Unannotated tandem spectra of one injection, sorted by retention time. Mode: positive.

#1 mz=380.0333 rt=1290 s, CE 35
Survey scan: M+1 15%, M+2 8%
311.9332	100

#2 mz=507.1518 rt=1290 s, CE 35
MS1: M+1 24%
324.8471	17,
341.3073	15,
350.4351	13,
368.4119	21,
386.3435	21,
432.4144	59,
471.4486	15,
476.7010	15,
488.5633	16,
489.3719	100

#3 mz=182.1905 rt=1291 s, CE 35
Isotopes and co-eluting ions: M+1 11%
53.0448	22,
55.0591	100,
81.0560	10,
112.0865	9,
164.9680	57

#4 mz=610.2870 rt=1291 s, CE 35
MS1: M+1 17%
195.1315	12,
236.0791	8,
366.2523	12,
369.2377	8,
397.2385	39,
398.2855	100,
437.2635	14,
448.2555	45,
449.2395	98,
578.3569	34

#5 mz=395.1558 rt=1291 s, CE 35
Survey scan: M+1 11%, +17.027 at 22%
184.9876	36,
245.0642	48,
255.0962	34,
321.0264	35,
349.1743	57,
350.2877	75,
363.3657	95,
374.2200	43,
377.2536	100,
388.4061	68

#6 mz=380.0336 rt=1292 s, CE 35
311.9480	100

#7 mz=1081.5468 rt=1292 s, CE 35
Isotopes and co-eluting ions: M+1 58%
463.4862	24,
723.0789	72,
731.5265	20,
826.2922	39,
919.2274	28,
949.4189	34,
1010.6667	25,
1031.6284	24,
1063.1084	100,
1065.3989	57

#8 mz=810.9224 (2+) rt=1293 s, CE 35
666.0214	12,
680.1632	56,
722.6379	12,
736.5347	100,
737.4316	11,
788.1680	17,
793.3186	10,
1065.4557	7,
1164.5333	17,
1165.5806	11

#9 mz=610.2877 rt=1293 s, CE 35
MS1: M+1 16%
195.0320	17,
365.2424	7,
366.2736	12,
369.2907	11,
397.2506	44,
398.2344	100,
437.2107	10,
448.2248	46,
449.2051	100,
578.3095	34

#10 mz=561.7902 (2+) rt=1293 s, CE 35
398.5187	24,
399.4205	61,
474.3680	100,
475.3116	21,
525.7731	24,
529.0538	33,
533.3638	70,
538.4948	18,
543.0959	39,
552.6098	24

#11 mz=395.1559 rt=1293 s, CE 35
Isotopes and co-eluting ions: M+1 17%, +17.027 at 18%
163.2137	27,
173.1719	32,
307.1536	32,
308.2889	28,
309.1605	35,
326.2113	72,
353.1648	29,
363.3409	54,
377.1844	100,
385.7373	54

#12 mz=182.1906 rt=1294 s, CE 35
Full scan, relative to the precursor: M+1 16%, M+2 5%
83.1371	5,
100.1177	100

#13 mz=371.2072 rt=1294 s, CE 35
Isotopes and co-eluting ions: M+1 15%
137.0799	3,
151.0363	3,
191.0757	24,
209.0852	100,
290.3369	2,
353.0906	5,
362.0554	3

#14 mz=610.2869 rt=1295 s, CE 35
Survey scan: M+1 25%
195.1174	14,
366.2155	12,
368.2580	6,
369.2817	9,
397.2580	40,
398.2633	93,
437.3190	13,
448.1990	44,
449.2273	100,
578.2849	32

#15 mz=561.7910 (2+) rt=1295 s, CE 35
398.6081	27,
399.4176	76,
475.0310	48,
525.5131	54,
533.3980	100,
543.1330	51,
544.0744	34,
548.7477	38,
552.4099	42,
666.2751	27

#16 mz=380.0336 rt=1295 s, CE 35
311.9547	100

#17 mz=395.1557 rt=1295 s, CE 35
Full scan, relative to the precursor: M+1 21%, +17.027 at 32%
256.1024	16,
331.1987	39,
349.1538	23,
363.1045	36,
364.9766	31,
367.0205	25,
368.2369	33,
376.4193	54,
377.2839	100,
379.9962	33

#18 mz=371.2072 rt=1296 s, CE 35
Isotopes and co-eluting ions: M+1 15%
133.1766	30,
137.1793	3,
191.1497	26,
209.0541	100,
290.1566	4,
311.1880	2,
353.0235	8,
362.1383	6

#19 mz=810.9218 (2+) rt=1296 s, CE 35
665.9850	16,
679.8300	27,
680.4531	29,
722.5884	15,
727.8206	7,
736.5291	100,
737.3984	11,
788.1166	21,
1164.5411	19,
1165.4988	8

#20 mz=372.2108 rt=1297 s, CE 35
197.9657	33,
210.2231	35,
290.7487	49,
310.1976	22,
325.9599	49,
344.1979	30,
351.7220	92,
354.2069	74,
355.3256	32,
362.9706	100

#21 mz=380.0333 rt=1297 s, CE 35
311.9581	100

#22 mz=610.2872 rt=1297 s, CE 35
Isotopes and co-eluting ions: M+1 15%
195.1108	13,
366.2302	12,
369.2618	8,
397.2569	47,
398.2778	100,
437.1904	11,
448.2166	45,
449.3259	92,
578.3193	33,
592.3350	7

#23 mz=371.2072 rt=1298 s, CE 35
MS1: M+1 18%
133.1633	53,
172.8167	4,
191.0331	44,
209.0868	100,
240.0446	5,
286.8059	4,
290.6958	4,
353.1371	11,
356.0916	4,
362.2659	10

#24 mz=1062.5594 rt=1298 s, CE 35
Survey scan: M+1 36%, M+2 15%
396.4423	7,
414.4446	6,
558.4726	4,
576.5049	9,
882.3787	3,
900.5807	13,
1044.4866	100

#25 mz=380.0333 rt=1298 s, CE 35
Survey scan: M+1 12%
311.9188	100

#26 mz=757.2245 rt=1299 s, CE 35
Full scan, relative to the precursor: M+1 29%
317.1906	100,
359.1863	9,
449.1583	18,
478.9628	8,
492.7042	3,
610.2794	4,
611.2131	8,
624.8348	21,
738.4497	28,
739.3819	8

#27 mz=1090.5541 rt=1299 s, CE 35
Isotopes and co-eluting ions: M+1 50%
412.4036	4,
574.3972	3,
898.5432	3,
1012.5363	2,
1030.4386	100,
1072.5575	10

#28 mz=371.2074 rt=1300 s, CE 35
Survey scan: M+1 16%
133.1764	46,
191.2058	48,
209.0506	100,
352.8784	6,
362.2988	2

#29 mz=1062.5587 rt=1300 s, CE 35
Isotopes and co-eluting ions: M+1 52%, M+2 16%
378.3728	5,
414.3045	6,
558.4987	4,
576.3503	10,
900.4792	12,
1044.5935	100

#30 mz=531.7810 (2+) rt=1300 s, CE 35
293.5059	36,
358.4975	28,
403.5021	33,
421.4192	28,
471.8121	24,
487.4625	37,
513.2047	73,
514.1992	75,
522.6393	100,
550.8719	40

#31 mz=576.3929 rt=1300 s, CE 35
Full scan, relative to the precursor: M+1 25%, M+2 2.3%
253.2152	9,
271.1619	3,
396.4068	3,
558.4006	100,
559.4620	5

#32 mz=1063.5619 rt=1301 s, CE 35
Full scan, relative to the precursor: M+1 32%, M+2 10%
378.3719	3,
379.4196	4,
397.3832	4,
414.4000	4,
415.4445	4,
559.5293	4,
576.4480	5,
577.4707	4,
901.5227	11,
1045.4951	100

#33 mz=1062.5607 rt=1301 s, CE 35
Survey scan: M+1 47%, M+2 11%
378.3976	5,
396.4354	7,
414.3836	9,
558.4393	5,
576.4806	8,
882.5730	4,
900.5388	13,
1044.5146	100

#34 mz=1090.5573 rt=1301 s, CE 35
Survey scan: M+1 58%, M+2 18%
412.4751	4,
574.4937	2,
898.4675	3,
1012.5780	2,
1030.4135	100,
1072.4437	7

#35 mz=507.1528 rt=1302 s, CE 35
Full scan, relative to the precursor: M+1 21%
231.2073	25,
241.2731	36,
260.9530	26,
341.9391	28,
345.2111	51,
367.6501	35,
433.0771	21,
475.3097	31,
484.2911	28,
489.1408	100

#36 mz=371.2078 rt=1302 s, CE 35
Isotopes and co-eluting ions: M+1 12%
133.1049	13,
162.9870	11,
191.0932	17,
209.2023	26,
221.0467	15,
293.0242	28,
296.2683	27,
323.1623	100,
325.0799	10,
353.2995	57

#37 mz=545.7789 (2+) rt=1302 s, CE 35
219.0867	9,
253.1812	83,
255.3320	10,
271.1663	100,
383.1895	30,
401.0198	16,
433.0551	43,
527.2551	30,
527.8716	14,
656.0975	14

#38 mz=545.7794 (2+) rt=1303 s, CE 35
157.2266	11,
253.2407	100,
271.2496	89,
272.2854	7,
365.1029	7,
383.2035	24,
384.1185	6,
433.1574	54,
527.1106	10,
655.8735	16

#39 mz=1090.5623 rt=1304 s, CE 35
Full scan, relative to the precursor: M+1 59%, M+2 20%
412.3400	3,
574.4896	3,
898.4784	2,
1012.4526	3,
1030.4580	100,
1072.4304	8

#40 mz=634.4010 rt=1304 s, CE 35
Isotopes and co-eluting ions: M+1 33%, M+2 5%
545.3037	8,
574.3370	100,
616.3889	4

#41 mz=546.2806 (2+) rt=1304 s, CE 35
253.2557	82,
254.2990	70,
271.1875	100,
272.2316	71,
384.2350	14,
433.2402	21,
434.3286	61,
566.2347	11,
655.8259	48,
752.4254	12

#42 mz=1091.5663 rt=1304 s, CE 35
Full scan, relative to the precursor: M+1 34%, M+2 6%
412.3843	2,
1013.4604	2,
1031.3510	100,
1073.5337	7

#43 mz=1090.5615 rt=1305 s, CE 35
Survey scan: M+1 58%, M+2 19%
412.3006	4,
574.3752	3,
898.4923	3,
1012.4768	2,
1030.4213	100,
1072.6091	9

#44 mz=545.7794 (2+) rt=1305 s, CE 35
157.1906	8,
253.3041	89,
255.2193	8,
271.2972	100,
365.1682	8,
383.1464	15,
433.0093	73,
479.4318	8,
527.1534	8,
751.8780	8

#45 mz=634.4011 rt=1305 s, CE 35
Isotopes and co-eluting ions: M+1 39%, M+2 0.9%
545.3116	10,
574.3192	100,
616.3858	4

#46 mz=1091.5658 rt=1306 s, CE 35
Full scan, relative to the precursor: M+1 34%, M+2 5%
1031.3879	100,
1073.5930	7

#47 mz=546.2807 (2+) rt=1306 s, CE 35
197.2350	15,
253.1199	100,
254.1606	90,
271.2202	94,
272.1954	60,
307.5262	10,
433.4424	37,
434.2114	77,
655.9262	26,
656.8824	25

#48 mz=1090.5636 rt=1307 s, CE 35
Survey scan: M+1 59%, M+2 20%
412.3967	4,
574.4114	3,
898.4991	3,
1030.3890	100,
1072.4199	10

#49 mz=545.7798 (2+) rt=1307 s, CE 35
253.3072	85,
254.4209	16,
255.3132	6,
271.2077	100,
365.4001	6,
383.1108	12,
433.1747	65,
501.6796	10,
527.3731	11,
528.3071	5

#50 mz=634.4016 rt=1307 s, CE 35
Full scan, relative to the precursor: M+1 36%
545.1717	10,
574.3963	100,
616.4244	4

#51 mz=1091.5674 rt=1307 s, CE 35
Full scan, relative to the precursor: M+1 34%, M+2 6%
1031.4380	100,
1073.6384	8

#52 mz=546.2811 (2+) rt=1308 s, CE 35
253.3634	39,
254.2273	65,
271.2858	70,
272.2533	100,
366.3079	28,
433.3865	42,
434.0987	49,
502.3707	19,
528.4815	17,
752.3950	18

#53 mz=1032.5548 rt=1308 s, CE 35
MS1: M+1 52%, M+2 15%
378.2772	3,
396.3537	6,
414.4299	9,
558.4360	3,
576.4377	9,
870.4143	2,
900.6091	11,
1014.4697	100,
1015.5752	2

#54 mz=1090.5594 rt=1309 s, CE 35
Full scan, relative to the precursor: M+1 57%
412.4236	3,
1030.4514	100,
1072.4562	9

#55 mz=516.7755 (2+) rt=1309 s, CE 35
348.8156	100,
354.2579	37,
355.1602	100,
378.1662	69,
461.2676	49,
498.1533	74,
498.8302	41,
502.0856	35,
535.8703	33,
709.0900	62

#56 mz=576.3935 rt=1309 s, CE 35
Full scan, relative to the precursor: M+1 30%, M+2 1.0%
253.3129	8,
271.2328	2,
558.3989	100,
559.3972	4

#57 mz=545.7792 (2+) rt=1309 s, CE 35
253.1881	48,
271.1968	29,
380.9210	15,
382.7691	25,
398.3077	63,
414.5579	14,
433.1328	25,
479.2897	100,
527.2497	12,
577.4406	17

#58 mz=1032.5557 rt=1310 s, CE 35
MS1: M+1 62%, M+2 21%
378.3752	5,
396.4301	5,
414.3196	11,
558.5203	3,
576.4814	10,
870.4440	4,
900.5356	11,
1014.4536	100

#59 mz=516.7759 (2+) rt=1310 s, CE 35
181.1029	39,
304.0780	14,
325.0096	19,
334.7383	13,
354.2693	100,
355.5421	29,
396.4537	23,
498.5131	26,
499.3143	11,
501.4910	23

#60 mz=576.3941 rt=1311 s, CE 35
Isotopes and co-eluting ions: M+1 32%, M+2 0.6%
253.2383	10,
271.1957	3,
558.4091	100,
559.4154	6

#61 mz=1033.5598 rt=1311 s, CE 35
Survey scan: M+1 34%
396.3945	5,
397.3324	4,
414.3561	4,
415.3979	5,
576.4263	4,
577.4180	6,
871.5394	3,
901.3956	10,
1014.8519	4,
1015.4742	100

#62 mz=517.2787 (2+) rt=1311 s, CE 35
271.2356	5,
306.3189	27,
354.2471	100,
355.2885	34,
385.5808	18,
457.0308	28,
475.4812	12,
487.2731	20,
498.7538	20,
501.6583	14

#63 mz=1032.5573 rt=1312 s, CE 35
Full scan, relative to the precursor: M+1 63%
378.3686	4,
396.4491	8,
414.3638	7,
558.4443	2,
576.3817	8,
870.5985	5,
900.4825	10,
1014.5104	100

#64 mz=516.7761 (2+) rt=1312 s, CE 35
198.2889	25,
221.4230	30,
278.2747	40,
281.4230	39,
289.0137	100,
353.8687	53,
354.5300	20,
406.1760	42,
424.0607	56,
438.4821	24

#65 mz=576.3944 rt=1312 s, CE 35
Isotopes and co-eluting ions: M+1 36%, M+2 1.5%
253.2668	8,
271.3067	3,
558.4169	100,
559.5552	4

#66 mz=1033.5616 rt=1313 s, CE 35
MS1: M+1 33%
396.4144	3,
397.4447	4,
414.3571	4,
415.4614	5,
576.4056	4,
577.4882	8,
871.5312	4,
901.4904	7,
1015.4374	100,
1016.3053	3

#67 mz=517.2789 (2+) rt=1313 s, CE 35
176.8204	20,
271.4231	14,
279.1962	12,
319.1897	29,
336.0253	14,
337.2660	27,
355.2935	100,
386.2977	22,
499.1355	39,
502.4589	12

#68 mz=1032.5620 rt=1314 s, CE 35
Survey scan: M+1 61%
378.4296	5,
396.3828	5,
414.2760	10,
558.4055	4,
576.3969	7,
870.4543	3,
900.3909	8,
1014.4565	100,
1015.3136	4

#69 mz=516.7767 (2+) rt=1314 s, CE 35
201.1761	23,
321.1362	14,
336.6105	79,
349.9023	19,
354.4999	98,
355.1612	86,
456.3891	24,
488.4691	14,
498.5593	100,
501.9660	41

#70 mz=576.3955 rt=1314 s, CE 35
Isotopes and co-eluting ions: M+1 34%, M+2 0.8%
253.2053	9,
271.1999	2,
396.4634	2,
558.4185	100,
559.4584	5

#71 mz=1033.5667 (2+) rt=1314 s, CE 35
396.3560	6,
397.3315	4,
414.4101	6,
415.3403	6,
576.3925	5,
577.4102	7,
871.5009	3,
901.4714	9,
1014.8722	10,
1015.4944	100

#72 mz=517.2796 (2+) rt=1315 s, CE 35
155.0389	4,
160.0782	4,
240.5651	20,
325.0161	18,
354.3752	100,
355.3804	38,
446.3247	7,
499.2228	4,
501.5192	18,
704.5948	14

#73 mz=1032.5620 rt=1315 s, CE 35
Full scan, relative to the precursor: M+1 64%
378.3160	3,
396.4200	7,
414.4440	10,
558.4426	4,
576.4597	10,
870.5356	6,
882.5142	3,
900.4802	9,
1014.4545	100,
1015.5759	3

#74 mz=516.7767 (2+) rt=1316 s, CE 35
162.2713	12,
279.1119	8,
336.5475	18,
354.2817	100,
355.5236	23,
358.4215	6,
415.2530	8,
456.8831	11,
488.5651	8,
499.5794	8

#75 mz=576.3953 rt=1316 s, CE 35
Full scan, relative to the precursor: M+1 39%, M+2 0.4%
253.3117	10,
271.2571	3,
396.2700	3,
558.3708	100,
559.4011	7

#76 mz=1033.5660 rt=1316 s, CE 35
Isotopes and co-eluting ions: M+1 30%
396.3397	4,
397.3891	4,
414.3342	7,
415.4495	7,
576.4055	6,
577.3828	10,
871.5262	5,
900.8254	3,
901.5964	9,
1015.4786	100

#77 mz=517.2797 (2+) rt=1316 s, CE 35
159.2728	13,
336.5112	53,
339.1121	14,
354.4053	100,
355.3408	53,
356.5188	26,
499.3927	64,
501.5756	29,
503.3338	24,
508.6924	37

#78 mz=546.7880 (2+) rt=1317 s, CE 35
255.3597	60,
273.1259	100,
346.4612	25,
412.4526	46,
414.3425	56,
435.3297	54,
457.6446	21,
473.0070	61,
511.2811	24,
528.4127	68

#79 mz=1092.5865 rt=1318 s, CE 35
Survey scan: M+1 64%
1014.4370	2,
1032.4177	100,
1074.4894	10

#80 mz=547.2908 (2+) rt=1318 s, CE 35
213.1667	5,
255.2811	90,
273.2045	53,
293.9592	7,
385.3412	6,
396.4440	8,
412.3114	8,
413.2031	6,
435.3035	100,
529.6492	11

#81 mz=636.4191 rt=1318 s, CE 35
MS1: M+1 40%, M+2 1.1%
435.2428	2,
547.2740	10,
576.4021	100,
618.4936	4

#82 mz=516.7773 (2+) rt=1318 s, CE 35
312.4794	12,
336.4573	31,
354.1282	100,
355.6895	45,
396.3079	14,
460.5683	11,
499.2903	19

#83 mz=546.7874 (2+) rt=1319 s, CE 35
173.4395	14,
218.5206	11,
255.1258	100,
273.2651	31,
367.4464	14,
397.4587	14,
412.3178	16,
414.3510	13,
435.1088	25,
528.3557	95

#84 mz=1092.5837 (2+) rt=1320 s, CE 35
1032.4584	100,
1074.4846	8

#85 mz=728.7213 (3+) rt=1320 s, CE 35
537.2078	45,
714.2177	100

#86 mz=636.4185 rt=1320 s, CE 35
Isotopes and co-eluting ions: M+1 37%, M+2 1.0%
435.2167	3,
547.3045	10,
576.4117	100,
618.3649	5

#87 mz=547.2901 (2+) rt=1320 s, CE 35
159.2961	11,
173.1984	10,
213.0804	7,
255.1567	98,
273.1198	47,
293.2074	5,
367.4349	7,
385.3621	6,
435.1264	100,
529.0308	9

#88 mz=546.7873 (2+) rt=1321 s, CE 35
213.3051	9,
255.2609	100,
273.3612	28,
298.1534	5,
405.2739	5,
406.3420	6,
434.5999	5,
435.2778	61,
456.6155	6,
528.3300	37

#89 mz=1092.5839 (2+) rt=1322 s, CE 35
414.3894	2,
1014.5420	2,
1032.4313	100,
1074.5408	9

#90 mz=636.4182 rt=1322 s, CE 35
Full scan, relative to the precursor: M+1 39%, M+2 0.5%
435.2430	3,
547.2744	9,
576.3349	100,
618.4659	5

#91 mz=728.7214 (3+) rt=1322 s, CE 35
697.1978	100,
1039.3331	88

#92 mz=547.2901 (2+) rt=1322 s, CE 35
159.1847	5,
161.2693	2,
189.3598	3,
237.4711	2,
255.3228	100,
273.3166	33,
413.2193	4,
418.2343	3,
435.2821	94,
529.3391	2

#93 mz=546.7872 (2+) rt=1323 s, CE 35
192.2342	17,
254.6371	17,
255.3346	100,
273.1664	39,
369.0071	25,
407.1606	14,
435.1559	62,
519.3159	13,
577.9801	15,
873.3470	17

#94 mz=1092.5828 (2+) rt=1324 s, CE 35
414.3852	2,
1032.4169	100,
1074.5369	10

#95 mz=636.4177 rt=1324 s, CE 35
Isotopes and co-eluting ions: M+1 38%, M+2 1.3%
435.1968	2,
547.2119	10,
576.3646	100,
618.4135	4

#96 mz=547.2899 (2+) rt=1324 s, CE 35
159.2204	7,
161.0997	9,
199.0528	6,
210.3828	5,
255.1493	68,
273.2160	40,
378.4536	7,
396.2723	8,
435.1942	100,
504.2243	6

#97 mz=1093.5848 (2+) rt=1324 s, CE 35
1015.4703	2,
1032.6433	26,
1033.5012	100,
1075.5444	9

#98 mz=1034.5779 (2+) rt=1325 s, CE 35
398.3700	4,
416.4948	5,
578.3787	4,
902.5138	6,
1016.5085	100,
1017.5804	2

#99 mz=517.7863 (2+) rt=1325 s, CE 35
255.2795	29,
490.2509	55,
499.3212	100

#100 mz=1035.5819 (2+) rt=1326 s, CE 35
398.3250	2,
399.3335	2,
416.4536	2,
417.5348	3,
579.4176	3,
903.6305	4,
1016.7834	15,
1017.5140	100,
1018.6122	2

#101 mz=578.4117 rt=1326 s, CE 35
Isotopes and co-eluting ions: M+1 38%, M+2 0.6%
255.2389	13,
560.3795	100,
561.4128	5

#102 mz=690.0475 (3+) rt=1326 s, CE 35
420.4304	33,
589.0281	100,
662.7127	91

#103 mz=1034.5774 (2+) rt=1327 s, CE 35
398.4213	3,
416.3989	5,
578.4480	3,
902.4862	5,
1016.4814	100,
1017.5498	2

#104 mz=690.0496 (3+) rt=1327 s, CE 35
273.4354	79,
589.6168	71,
628.3647	27,
630.6671	100

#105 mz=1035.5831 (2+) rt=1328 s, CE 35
399.4794	2,
416.4101	3,
417.5345	3,
579.4368	3,
903.5741	4,
1016.7385	21,
1017.5496	100,
1018.5566	2

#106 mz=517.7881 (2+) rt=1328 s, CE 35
356.4753	100,
503.4125	14,
1018.0137	9

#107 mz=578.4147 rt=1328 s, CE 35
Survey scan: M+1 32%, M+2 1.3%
255.2070	14,
560.4298	100,
561.3842	5

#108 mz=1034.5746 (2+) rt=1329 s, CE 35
398.4156	4,
416.4178	4,
578.4584	3,
902.5996	5,
1016.5128	100,
1017.4840	3

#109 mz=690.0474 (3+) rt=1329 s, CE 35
248.2716	13,
562.3428	91,
629.6566	100,
630.5349	50,
658.3141	64

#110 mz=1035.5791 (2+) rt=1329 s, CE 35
398.3536	3,
416.4599	4,
417.4185	3,
579.4780	2,
903.4897	5,
1016.6992	22,
1017.5715	100,
1018.5327	2

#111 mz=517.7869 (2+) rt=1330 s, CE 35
442.1665	71,
503.2925	100

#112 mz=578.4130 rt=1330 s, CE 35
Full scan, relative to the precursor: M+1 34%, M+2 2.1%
255.2943	13,
560.4086	100,
561.5495	4

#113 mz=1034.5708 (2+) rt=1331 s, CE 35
398.3943	3,
416.4494	5,
578.5153	3,
902.4873	5,
1016.5126	100,
1017.4810	2

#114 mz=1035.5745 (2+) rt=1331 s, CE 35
416.4506	3,
417.5075	3,
579.5523	2,
903.6396	3,
1017.4580	100,
1018.5815	2

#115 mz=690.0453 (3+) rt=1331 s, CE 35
256.5059	22,
352.2972	57,
562.8052	96,
600.3818	86,
629.4649	100,
673.6670	37

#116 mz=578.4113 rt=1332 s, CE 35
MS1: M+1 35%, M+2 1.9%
255.2773	14,
560.4268	100,
561.5114	6

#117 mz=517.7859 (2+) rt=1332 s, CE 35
228.3185	48,
282.4286	93,
460.9476	38,
503.5486	100

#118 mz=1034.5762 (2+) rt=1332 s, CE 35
398.4166	3,
416.4054	5,
578.4939	3,
902.4916	4,
1016.4756	100

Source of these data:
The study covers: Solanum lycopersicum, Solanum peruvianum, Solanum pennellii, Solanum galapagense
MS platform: LTQ-FT (Thermo Fisher Scientific)
This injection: tissue: fruit; cultivar: LA0716; organism: Solanum pennellii
Study: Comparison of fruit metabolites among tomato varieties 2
